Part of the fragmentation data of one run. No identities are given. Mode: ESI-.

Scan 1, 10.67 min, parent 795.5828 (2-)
strong (>30%): 61.9874 255.2331 281.2498 283.2645 284.2691 303.2332 304.2371
medium (5-30%): 60.9442 60.9472 78.9581 152.9944 168.0427 189.2119 224.0702 256.2367 259.2449 260.2466 282.2533 301.7126 303.2687 711.5399 763.1159

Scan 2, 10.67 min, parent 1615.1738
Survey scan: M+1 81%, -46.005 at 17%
strong (>30%): 255.2332 281.2493 283.2653 303.2337
medium (5-30%): 168.0428 224.0693 256.2352 282.2519 284.2675 301.6542 304.2375 329.2472 711.7090 744.5629 745.5602 794.5787 795.5780
weak (<5%): 304.2693

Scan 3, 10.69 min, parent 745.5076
strong (>30%): 255.2332 256.2368 281.2491 282.2527
medium (5-30%): 78.9580 168.0422
weak (<5%): 224.0696

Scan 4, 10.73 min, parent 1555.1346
strong (>30%): 255.2333 281.2491
medium (5-30%): 161.1456 211.3779 234.6885 256.2360 279.9691 282.2499 283.2638 303.2278 375.0667 709.7220 744.5621 745.5591 902.9448

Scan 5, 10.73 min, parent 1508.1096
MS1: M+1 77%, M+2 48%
strong (>30%): 301.2177 748.5320
medium (5-30%): 140.0108 169.5785 196.0380 257.2283 285.2556 329.2469 446.3048 464.3128
weak (<5%): 267.2699 436.2799

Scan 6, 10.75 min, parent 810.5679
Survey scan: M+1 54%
strong (>30%): 281.2488 349.2754
medium (5-30%): 78.9582 283.2653
weak (<5%): 60.9391 140.0114

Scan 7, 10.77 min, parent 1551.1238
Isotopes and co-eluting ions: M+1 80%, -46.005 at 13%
strong (>30%): 283.2677 327.2334
medium (5-30%): 140.0112 143.6346 143.8617 196.0371 197.9749 223.7658 280.8517 281.2469 284.2661 328.2344 329.2466 401.9207 401.9929 410.0351 427.7615 480.3094 790.5478 791.5381

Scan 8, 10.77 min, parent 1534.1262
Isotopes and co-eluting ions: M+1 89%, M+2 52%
strong (>30%): 301.2181 329.2490
medium (5-30%): 125.0130 140.0115 196.0383 231.2106 247.7275 257.2260 285.2576 301.7097 349.2738 436.2851 462.2991 464.3147 701.8766 748.5353 774.5538 847.7151

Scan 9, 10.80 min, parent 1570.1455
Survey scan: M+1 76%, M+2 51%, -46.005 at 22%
strong (>30%): 349.2753
medium (5-30%): 255.2333 281.2494 784.5596
weak (<5%): 140.0114 711.0580 810.5725

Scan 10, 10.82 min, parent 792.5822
strong (>30%): 255.2334 269.2490 283.2657 303.2333 309.2803 329.2491
medium (5-30%): 59.0129 60.9346 78.9581 140.0112 168.0430 196.0373 224.0694 259.2433 284.2686 328.2371 701.8090 701.9307 732.5571
weak (<5%): 57.9774 147.0485 533.3405

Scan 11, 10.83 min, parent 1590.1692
strong (>30%): 255.2336 279.2335 281.2492 283.2657
medium (5-30%): 168.0436 281.2166 480.3094 701.7704 744.5609 770.5829
weak (<5%): 112.3671 171.2902 224.0698 269.2458 303.2346

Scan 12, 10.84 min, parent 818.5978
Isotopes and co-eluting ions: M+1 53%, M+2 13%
strong (>30%): 269.2492 281.2487
medium (5-30%): 60.9382 78.9582 168.0432 283.2651 303.2350 309.2803 329.2503
weak (<5%): 327.2348 758.5727

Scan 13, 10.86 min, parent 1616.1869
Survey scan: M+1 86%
strong (>30%): 279.2335 283.2646
medium (5-30%): 281.2501 301.6537 770.5754

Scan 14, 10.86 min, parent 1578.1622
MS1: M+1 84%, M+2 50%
strong (>30%): 255.2332 269.2490 279.2328 281.2491 283.2652 303.2337 329.2496
medium (5-30%): 140.0118 196.0381 259.2425 285.2587 301.6604 309.2778 329.2096 349.2723 480.3058 732.5617 766.5495 770.5740 792.5615 1243.0811 1324.7241

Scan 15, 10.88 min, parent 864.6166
strong (>30%): 60.9452 213.0144 508.1780 604.6109 710.4374
medium (5-30%): 101.9562 176.1766

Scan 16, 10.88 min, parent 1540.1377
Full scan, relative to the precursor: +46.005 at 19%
strong (>30%): 283.2648 303.2334
medium (5-30%): 140.0118 196.0376 255.2317 259.2417 269.2476 301.7081 329.2473 480.3085 710.2981 766.5370

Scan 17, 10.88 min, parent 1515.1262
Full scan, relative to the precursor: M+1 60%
strong (>30%): 283.2647 303.2333
medium (5-30%): 140.0113 259.2411 284.2687 304.2369 710.3964 766.5439 767.5433
weak (<5%): 196.0382 480.3107

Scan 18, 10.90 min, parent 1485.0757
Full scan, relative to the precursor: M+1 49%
strong (>30%): 255.2338 281.2497 282.2507 283.2651 303.2333 709.8671
medium (5-30%): 140.0113 248.8086 256.2360 284.2674 304.2338 354.6579 356.1565 766.5491 767.5528 971.9692

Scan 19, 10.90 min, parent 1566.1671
strong (>30%): 255.2335 269.2492 281.2489 283.2650 329.2493
medium (5-30%): 140.0110 196.0378 282.2510 301.7089 303.2340 308.9062 309.2783 346.2221 455.8909 480.3069 711.2320 732.5614 758.5778 792.5612 1384.3966
weak (<5%): 327.2328 368.8913

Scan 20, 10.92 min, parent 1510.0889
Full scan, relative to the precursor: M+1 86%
strong (>30%): 281.2490 283.2643 303.2337
medium (5-30%): 134.3092 140.0118 255.2332 259.2435 329.2482 338.4702 343.8751 519.1244 702.6816 742.5504 1390.9479 1476.4172
weak (<5%): 116.9780 376.1357

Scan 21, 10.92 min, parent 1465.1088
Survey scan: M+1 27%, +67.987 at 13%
strong (>30%): 255.2331 281.2489
medium (5-30%): 140.0116 253.2166 256.2368 281.2163 282.2520 709.0840 709.2103 716.5320 717.5335
weak (<5%): 255.2050

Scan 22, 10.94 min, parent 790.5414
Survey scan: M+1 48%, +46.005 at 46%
strong (>30%): 283.2684 327.2335
medium (5-30%): 59.0129 60.9380 60.9411 78.9581 82.9451 93.8980 104.0453 140.0113 148.1968 196.0387 281.2505 322.7071 329.2497 433.9795 480.3091 701.6600

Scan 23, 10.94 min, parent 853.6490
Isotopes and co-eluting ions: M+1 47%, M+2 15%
strong (>30%): 78.9581 168.0426 793.6255
medium (5-30%): 60.9386 702.0389
weak (<5%): 60.9416 581.6835 586.7646 701.9061

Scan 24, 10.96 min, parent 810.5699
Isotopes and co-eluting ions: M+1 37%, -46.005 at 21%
strong (>30%): 281.2491 283.2648 349.2752
medium (5-30%): 60.9398 61.9874 78.9581 96.9688 140.0112 152.9956 269.2499 279.2353 303.2349 307.2651 419.2567 703.4503
weak (<5%): 196.0398 282.2534 295.2641

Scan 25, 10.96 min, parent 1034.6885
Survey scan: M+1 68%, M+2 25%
strong (>30%): 283.2436 327.2339 439.3588
medium (5-30%): 78.9582 168.0434 169.8145 351.6531 702.1498 974.6717

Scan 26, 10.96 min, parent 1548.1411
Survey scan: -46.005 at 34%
strong (>30%): 215.0460 283.2426 327.2338 464.3162 774.5525
medium (5-30%): 140.0120 149.9831 151.8226 215.0724 229.1950 267.2682 281.2461 301.6599 446.3055

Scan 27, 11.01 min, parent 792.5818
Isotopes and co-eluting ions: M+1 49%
strong (>30%): 255.2332 269.2497
medium (5-30%): 60.9398 78.9580 224.0695 241.2182 283.2648 301.7028 329.2486 619.3513 702.4933 732.5502
weak (<5%): 260.2742 347.2541 472.7712 630.2319 718.5329

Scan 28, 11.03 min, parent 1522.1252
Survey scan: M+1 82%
strong (>30%): 283.2436 327.2333 464.3148 774.5461
medium (5-30%): 140.0115 180.5926 196.0376 229.1939 267.2667 279.2317 327.1928 394.2364 446.3022 450.3029 646.1770 710.3252
weak (<5%): 150.4911 544.3304

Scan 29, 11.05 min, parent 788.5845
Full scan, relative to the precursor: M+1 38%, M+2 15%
strong (>30%): 281.2491
medium (5-30%): 78.9580 283.2654
weak (<5%): 60.9408 152.9950 168.0426 255.2330 464.3151 728.5657

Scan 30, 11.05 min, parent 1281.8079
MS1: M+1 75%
strong (>30%): 202.0722 262.0936
medium (5-30%): 89.0228 100.0396 101.0237 112.0394 113.0234 119.0339 128.0341 161.0451 220.0808 520.4219 707.0377 707.1585 1281.8179
weak (<5%): 166.1639 309.3114 390.2690 467.5238 944.7509 1010.8110

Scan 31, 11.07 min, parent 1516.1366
strong (>30%): 279.2335 283.2649
medium (5-30%): 281.2503 742.5430

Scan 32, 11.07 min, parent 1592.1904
strong (>30%): 269.2495 281.2491 758.5718
medium (5-30%): 255.2315 283.2622 295.2627 711.4270

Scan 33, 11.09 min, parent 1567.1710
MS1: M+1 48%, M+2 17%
strong (>30%): 215.1505 215.1771 255.2331 269.2503 281.2482 283.2663 329.2457
medium (5-30%): 112.5413 164.4857 192.9628 228.8953 247.4672 256.2357 270.2495 279.2302 282.2519 284.2664 285.2575 301.2173 313.1735 320.3936 467.4458

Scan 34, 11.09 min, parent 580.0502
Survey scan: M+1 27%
strong (>30%): 580.0500
medium (5-30%): 215.1553 367.0356
weak (<5%): 60.8929 230.0629 282.7998 491.0475 559.0320 560.0441

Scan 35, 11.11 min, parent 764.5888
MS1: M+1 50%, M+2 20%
strong (>30%): 255.2332
medium (5-30%): 78.9579 329.2483 704.5571
weak (<5%): 255.2634 301.2174 303.2318 466.3311

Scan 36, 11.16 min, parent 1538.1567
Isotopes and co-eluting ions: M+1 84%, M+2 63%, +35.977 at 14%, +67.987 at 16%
strong (>30%): 283.2652 329.2494
medium (5-30%): 135.1194 140.0114 196.0381 231.2101 255.2332 281.2486 285.2573 329.2100 349.2721 480.3046 701.9830 792.5639 1415.3279
weak (<5%): 139.0446 285.2884

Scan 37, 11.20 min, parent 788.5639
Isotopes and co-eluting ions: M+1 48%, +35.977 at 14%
strong (>30%): 59.0129 71.0127 78.9580 89.0235 215.0129 215.0392 281.2495 327.2329 382.3327
medium (5-30%): 60.9423 60.9454 101.0235 113.0237 119.0344 140.0113 152.9955 281.2852 283.2392 283.2675 460.3231 478.3307 674.5452

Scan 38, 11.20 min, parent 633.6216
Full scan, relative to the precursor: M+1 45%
strong (>30%): 633.6207
medium (5-30%): 215.0146
weak (<5%): 60.9412 122.1556

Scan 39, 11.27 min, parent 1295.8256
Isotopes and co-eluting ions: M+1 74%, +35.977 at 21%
strong (>30%): 202.0721 262.0940
medium (5-30%): 100.0393 101.0233 112.0395 113.0236 119.0341 128.0348 570.2033 1295.8323
weak (<5%): 220.0814 290.0856 309.3170 428.9813 593.6625 701.4567 965.5410

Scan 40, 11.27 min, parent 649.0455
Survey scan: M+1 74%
strong (>30%): 649.0460
medium (5-30%): 435.0230
weak (<5%): 60.9425 60.9456 213.0159 347.0137 387.0258 521.0166 580.0516 629.0400

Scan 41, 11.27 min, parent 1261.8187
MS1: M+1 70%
strong (>30%): 87.0078 290.0889
medium (5-30%): 100.0398 101.0236 113.0237 126.0552 138.0555 142.0505 168.0656 705.8016 1261.8320
weak (<5%): 115.9312 150.0757 170.0460 185.2228 249.7444

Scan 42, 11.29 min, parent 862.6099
strong (>30%): 60.9413 138.8810 213.0143 702.3864

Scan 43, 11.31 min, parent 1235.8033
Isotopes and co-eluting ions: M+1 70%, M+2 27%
strong (>30%): 87.0078 290.0885
medium (5-30%): 89.0232 101.0237 113.0240 126.0551 142.0505 150.0557 168.0666
weak (<5%): 138.0544 307.8301 615.0705 775.3226 827.2509

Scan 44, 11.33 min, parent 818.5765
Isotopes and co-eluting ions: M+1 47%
strong (>30%): 281.2489 311.2969 327.2336
medium (5-30%): 59.0130 60.9398 78.9579 140.0115 196.0388 255.2323 269.2488 283.2442 295.2620 303.2324 508.3381 702.0886 758.5690
weak (<5%): 91.8940

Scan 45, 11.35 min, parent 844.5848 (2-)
strong (>30%): 327.2323 337.3120
medium (5-30%): 60.9408 62.2193 72.0141 78.9580 97.1258 107.0130 111.4582 196.0375 269.2492 279.2356 281.2492 283.2436 701.8401 707.4462

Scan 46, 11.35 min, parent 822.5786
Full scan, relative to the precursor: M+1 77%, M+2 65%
strong (>30%): 255.2331 281.2492 283.2650 309.2809
medium (5-30%): 60.9456 60.9489 61.9873 78.9579 152.9956 168.0427 269.2492 303.2337 311.2966 711.5532 711.6741 772.5855
weak (<5%): 93.8801 224.0690 446.1867 770.7515

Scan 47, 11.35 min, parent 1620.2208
strong (>30%): 255.2331 281.2491 283.2645 309.2804 772.5889
medium (5-30%): 168.0430
weak (<5%): 258.3670 701.8636

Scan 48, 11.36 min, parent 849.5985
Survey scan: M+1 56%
strong (>30%): 61.9873
medium (5-30%): 60.9374 281.2505
weak (<5%): 282.2531

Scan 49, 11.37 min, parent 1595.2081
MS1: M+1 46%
strong (>30%): 255.2332 281.2491 283.2650
medium (5-30%): 256.2366 282.2534 284.2672 309.2802 746.5751 747.5773 772.5948 773.5973
weak (<5%): 224.0700 508.3411 701.6389

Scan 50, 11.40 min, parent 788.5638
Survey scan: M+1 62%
strong (>30%): 78.9580 281.2489 283.2407 327.2342 478.3314
medium (5-30%): 58.0788 59.0130 60.9382 60.9414 140.0120 152.9948 196.0379 283.2707 350.1283 774.6646

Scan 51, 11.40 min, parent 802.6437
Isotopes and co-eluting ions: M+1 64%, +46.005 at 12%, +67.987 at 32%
strong (>30%): 59.0128 71.0128 89.0235 101.0235 382.3333
medium (5-30%): 60.9376 78.9580 113.0236 119.0340 131.0340 160.8416 168.0423 255.2339 279.2332 281.2488 281.2848 301.7078 355.2669 396.3499 702.2035
weak (<5%): 162.1525 632.5357

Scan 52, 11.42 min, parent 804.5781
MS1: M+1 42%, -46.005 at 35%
strong (>30%): 255.2335 281.2491
medium (5-30%): 59.0129 60.9420 78.9579 89.0231 168.0425 744.5952
weak (<5%): 101.0239 701.8216

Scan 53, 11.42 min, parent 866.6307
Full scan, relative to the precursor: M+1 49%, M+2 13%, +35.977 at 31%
strong (>30%): 60.9382 329.2494 702.0894
medium (5-30%): 95.9021 111.0203 238.2498 285.2600 411.7401 494.3662 535.4933

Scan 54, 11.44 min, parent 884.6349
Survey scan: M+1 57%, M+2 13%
strong (>30%): 96.9591 97.0110 279.2331 281.2497 307.2643
medium (5-30%): 146.1540 309.2804 335.2964 337.3123 490.3431 560.1217 635.5188 701.7022 783.1200

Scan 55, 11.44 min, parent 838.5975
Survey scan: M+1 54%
strong (>30%): 309.2804 349.2755
medium (5-30%): 78.9582 140.0117 152.9954 281.2491 283.2650 284.2699 377.3080
weak (<5%): 60.9429 196.0377 301.7083

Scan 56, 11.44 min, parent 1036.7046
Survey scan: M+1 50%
strong (>30%): 283.2445 327.2336 441.3748
medium (5-30%): 78.9580 102.9236 147.0168 152.9940 168.0428 185.2242 216.0882 224.0680 244.9107 301.7099 666.4525 703.1514 703.2725

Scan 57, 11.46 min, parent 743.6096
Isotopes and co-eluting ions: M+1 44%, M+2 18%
strong (>30%): 78.9581 168.0426 743.6089
medium (5-30%): 281.2486
weak (<5%): 60.9381 279.2338 280.2372

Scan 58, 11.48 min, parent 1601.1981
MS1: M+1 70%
strong (>30%): 283.2651 349.2756 350.2788
medium (5-30%): 215.2184 284.2679 812.5894 813.5866

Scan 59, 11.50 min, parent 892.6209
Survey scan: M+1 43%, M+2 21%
strong (>30%): 96.9591 892.6230
medium (5-30%): 78.9582 309.2766 388.4307 397.7953 702.1638

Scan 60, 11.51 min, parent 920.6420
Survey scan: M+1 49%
strong (>30%): 283.2452 325.3120 327.2330
medium (5-30%): 78.9583 90.1051 184.0310 213.0171 367.4298 608.9067 701.6029 701.7263

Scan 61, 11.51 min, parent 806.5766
strong (>30%): 255.2332 283.2645 297.2802 329.2492
medium (5-30%): 59.0129 60.9382 78.9580 140.0113 196.0382 201.0101 281.2481 282.2486 285.2615 325.3111 494.3251 701.6318 746.5858
weak (<5%): 429.8517

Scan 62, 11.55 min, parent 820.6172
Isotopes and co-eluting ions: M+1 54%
strong (>30%): 269.2493 283.2652 303.2334
medium (5-30%): 60.9412 61.9873 78.9581 168.0422 255.2320 297.2810 311.2959 329.2505 337.3120 357.2793 703.0330
weak (<5%): 140.0105 224.0715 636.4320 791.6074

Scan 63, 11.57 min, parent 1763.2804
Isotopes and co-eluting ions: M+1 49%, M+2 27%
strong (>30%): 281.2491 283.2648
medium (5-30%): 282.2531 284.2689 309.2770 744.5627
weak (<5%): 745.5662

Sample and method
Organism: Danio rerio
Instrument: Thermo Q Exactive HF-X Orbitrap
Study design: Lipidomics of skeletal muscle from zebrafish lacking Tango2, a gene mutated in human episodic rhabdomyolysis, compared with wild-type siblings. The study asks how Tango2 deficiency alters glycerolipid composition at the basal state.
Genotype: tango2 mutant
Material: muscle
Time: 4 weeks
Method: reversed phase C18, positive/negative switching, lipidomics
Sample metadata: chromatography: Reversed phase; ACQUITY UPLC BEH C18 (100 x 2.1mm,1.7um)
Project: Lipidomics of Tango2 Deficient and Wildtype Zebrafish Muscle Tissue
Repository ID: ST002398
